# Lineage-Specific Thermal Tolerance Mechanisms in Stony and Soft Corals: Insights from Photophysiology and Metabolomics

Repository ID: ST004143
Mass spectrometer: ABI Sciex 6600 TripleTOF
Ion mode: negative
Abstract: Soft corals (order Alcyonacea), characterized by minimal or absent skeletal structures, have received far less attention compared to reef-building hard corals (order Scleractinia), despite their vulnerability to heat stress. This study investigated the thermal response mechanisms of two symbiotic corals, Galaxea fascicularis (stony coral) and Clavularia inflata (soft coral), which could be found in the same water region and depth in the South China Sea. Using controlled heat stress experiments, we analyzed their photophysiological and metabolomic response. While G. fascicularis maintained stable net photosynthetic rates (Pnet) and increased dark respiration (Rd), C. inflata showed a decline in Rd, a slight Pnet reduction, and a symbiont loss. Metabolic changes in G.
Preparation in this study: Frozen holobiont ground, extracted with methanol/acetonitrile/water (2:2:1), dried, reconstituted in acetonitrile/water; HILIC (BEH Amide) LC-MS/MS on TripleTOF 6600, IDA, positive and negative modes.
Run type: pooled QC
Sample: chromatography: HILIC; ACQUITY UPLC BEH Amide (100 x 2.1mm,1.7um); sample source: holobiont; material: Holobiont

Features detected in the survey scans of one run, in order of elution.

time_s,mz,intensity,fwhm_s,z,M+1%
138,651.496,9.1e5,4,-,-
138,555.341,8.6e5,4,-,-
139,930.610,5.3e6,3,1,59
139,913.594,3.1e6,4,1,65
139,165.092,2.4e6,17,-,-
139,268.083,1.6e6,8,-,-
139,94.030,1.3e6,38,-,-
139,74.025,1.1e6,31,-,-
139,497.325,1.1e6,7,-,-
139,542.200,8.2e5,6,-,-
139,279.233,8.0e5,14,-,-
139,76.970,7.3e5,7,-,-
139,353.233,3.1e6,24,-,-
139,257.114,2.9e6,10,-,-
139,227.997,2.0e6,48,-,-
139,93.029,1.9e6,49,-,-
139,253.093,1.3e6,34,-,-
139,695.441,9.7e5,18,-,-
139,521.458,8.7e5,5,-,-
140,104.025,1.6e6,46,-,-
140,310.138,1.2e6,18,-,-
140,123.020,1.0e6,40,-,-
140,531.183,9.1e5,13,-,-
140,1017.526,7.6e5,4,-,-
141,710.524,7.4e6,3,1,45
141,284.125,4.8e6,9,-,-
141,467.386,2.3e6,4,-,-
141,376.034,2.2e6,7,-,-
141,868.646,1.2e6,4,-,-
141,93.046,1.1e6,33,-,-
141,478.295,8.8e5,5,-,-
141,794.608,5.6e6,5,1,49
141,105.046,4.6e6,38,-,-
141,494.396,4.5e6,5,1,35
141,735.533,3.7e6,5,-,-
141,779.581,3.0e6,5,-,-
141,864.623,2.3e6,5,1,51
141,898.627,2.3e6,6,1,50
141,709.517,2.1e6,8,-,-
141,821.619,1.9e6,5,1,79
141,880.618,1.8e6,5,-,-
141,96.057,9.4e5,30,-,-
141,354.237,8.6e5,17,-,-
141,936.630,8.0e5,3,-,-
141,119.061,7.7e5,11,-,-
142,823.597,7.8e6,5,1,56
142,997.556,4.2e6,5,1,66
142,778.576,3.2e6,6,-,-
142,852.615,3.1e6,5,-,-
142,669.498,2.5e6,3,-,-
142,830.583,2.4e6,7,1,50
142,764.561,2.3e6,5,1,71
142,835.599,2.2e6,5,1,61
142,748.529,2.0e6,5,1,49
142,255.088,1.5e6,13,-,-
142,721.518,1.2e6,3,-,-
142,94.960,1.2e6,4,-,-
142,86.733,1.1e6,3,-,-
142,239.140,7.8e5,3,-,-
142,793.592,7.5e5,4,-,-
142,315.062,7.2e5,9,-,-
143,766.576,1.3e7,5,1,52
143,736.534,6.9e6,6,1,42
143,556.215,6.5e6,7,1,25
143,682.493,3.6e6,3,-,-
143,95.025,2.9e6,41,-,-
143,463.283,2.4e6,17,-,-
143,126.905,2.2e6,16,-,-
143,174.044,1.6e6,21,-,-
143,669.445,1.4e6,4,-,-
143,173.036,1.2e6,32,-,-
143,480.163,1.1e6,40,-,-
143,83.395,1.1e6,4,-,-
143,437.339,9.3e5,4,-,-
143,139.051,9.2e5,18,-,-
143,792.591,7.8e5,3,-,-
143,173.047,6.9e5,12,-,-
143,88.015,6.9e5,9,-,-
143,623.330,1.4e7,4,1,38
143,510.173,1.2e7,37,-,-
143,809.582,9.2e6,5,1,49
143,579.305,2.1e6,5,-,-
143,499.339,1.7e6,5,-,-
143,708.508,1.6e6,5,-,-
143,451.354,1.5e6,3,-,-
143,327.233,1.5e6,5,-,-
143,707.503,1.5e6,4,-,-
143,92.033,1.4e6,42,-,-
143,829.573,1.1e6,5,-,-
144,784.574,7.9e6,4,1,57
144,842.596,6.0e6,4,1,38
144,739.515,3.8e6,3,1,59
144,159.103,3.5e6,19,-,-
144,524.189,3.4e6,43,1,28
144,478.365,2.6e6,4,-,-
144,722.518,2.0e6,5,-,-
144,884.606,1.4e6,5,1,58
144,798.590,1.3e6,4,-,-
144,156.057,1.2e6,44,-,-
144,243.099,1.2e6,7,-,-
144,81.046,1.1e6,33,-,-
144,834.565,1.1e6,3,-,-
144,270.110,1.0e6,8,-,-
144,125.036,8.8e5,36,-,-
144,674.477,7.9e5,13,-,-
144,788.521,7.7e5,6,-,-
145,466.365,1.5e7,4,1,33
145,439.354,7.9e6,4,1,31
145,142.087,3.6e6,16,-,-
145,969.520,2.4e6,4,1,47
145,497.167,2.3e6,7,-,-
145,249.077,1.8e6,4,-,-
145,86.025,1.5e6,38,-,-
145,868.602,1.0e6,3,-,-
145,620.231,7.5e5,6,-,-
145,74.004,7.4e5,5,-,-
145,808.587,3.2e6,3,-,-
145,113.036,2.5e6,36,-,-
145,124.004,2.1e6,9,-,-
145,169.098,2.0e6,15,-,-
145,780.522,1.8e6,4,-,-
145,738.544,1.4e6,6,-,-
145,902.611,1.2e6,5,-,-
145,266.067,8.3e5,6,-,-
146,135.020,1.1e7,38,1,9
146,667.410,1.0e7,7,1,33
146,764.524,2.8e6,5,1,49
146,115.051,2.1e6,36,-,-
146,142.041,1.5e6,42,-,-
146,238.012,1.5e6,9,-,-
146,641.413,1.3e6,3,-,-
146,794.567,1.0e6,4,-,-
146,246.008,9.7e5,29,-,-
146,991.517,6.5e5,3,-,-
147,82.041,4.7e6,36,-,-
147,182.046,1.3e6,13,-,-
147,289.181,1.0e6,3,-,-
147,688.258,8.2e5,12,-,-
147,241.072,5.3e6,5,2,25
147,541.266,1.7e6,14,-,-
147,953.526,8.1e5,6,-,-
147,787.513,8.0e5,16,-,-
147,133.016,7.1e5,9,-,-
148,438.334,1.0e7,3,-,-
148,411.323,7.0e6,3,-,-
148,489.347,5.7e6,3,-,-
148,82.030,5.0e6,45,-,-
148,462.335,4.4e6,3,-,-
148,870.624,4.0e6,4,1,50
148,796.587,2.8e6,4,-,-
148,491.222,2.7e6,6,-,-
148,853.609,2.2e6,4,-,-
148,274.093,1.2e6,9,-,-
148,193.087,1.1e6,12,-,-
148,110.940,9.4e5,12,-,-
148,497.325,8.1e5,9,-,-
148,292.913,7.3e5,7,-,-
148,695.045,7.1e5,5,-,-
148,164.047,6.8e5,11,-,-
149,766.539,5.4e6,4,1,48
149,360.039,4.2e6,6,-,-
149,255.233,3.9e6,36,-,-
149,315.197,2.2e6,7,-,-
149,181.062,1.8e6,7,-,-
149,796.513,1.4e6,4,-,-
149,991.570,1.2e6,6,-,-
149,542.200,1.0e6,3,-,-
149,172.958,9.0e5,10,-,-
149,139.051,8.7e5,14,-,-
149,486.250,1.2e7,3,-,-
149,167.035,4.6e6,4,-,-
149,303.233,3.7e6,5,-,-
149,191.046,3.4e6,5,-,-
149,166.014,3.3e6,5,-,-
149,528.258,3.1e6,9,-,-
149,237.088,2.5e6,4,-,-
149,223.073,2.2e6,6,-,-
149,177.031,2.0e6,7,-,-
149,213.077,2.0e6,5,-,-
149,119.025,2.0e6,43,-,-
149,496.157,1.9e6,22,-,-
149,234.065,1.8e6,5,-,-
149,192.030,1.6e6,5,-,-
149,559.473,1.5e6,4,-,-
149,250.095,1.4e6,4,-,-
149,481.293,1.4e6,16,-,-
149,177.067,1.3e6,40,-,-
149,394.126,1.2e6,15,-,-
149,238.072,1.2e6,4,-,-
149,221.057,1.0e6,24,-,-
149,639.379,9.9e5,5,-,-
149,669.221,9.3e5,3,-,-
149,279.233,9.0e5,11,-,-
149,467.242,8.6e5,11,-,-
149,649.237,8.0e5,7,-,-
149,73.041,7.7e5,14,-,-
149,277.083,7.1e5,9,-,-
150,399.141,5.8e6,36,1,20
150,275.202,5.0e6,13,-,-
150,280.058,3.4e6,7,-,-
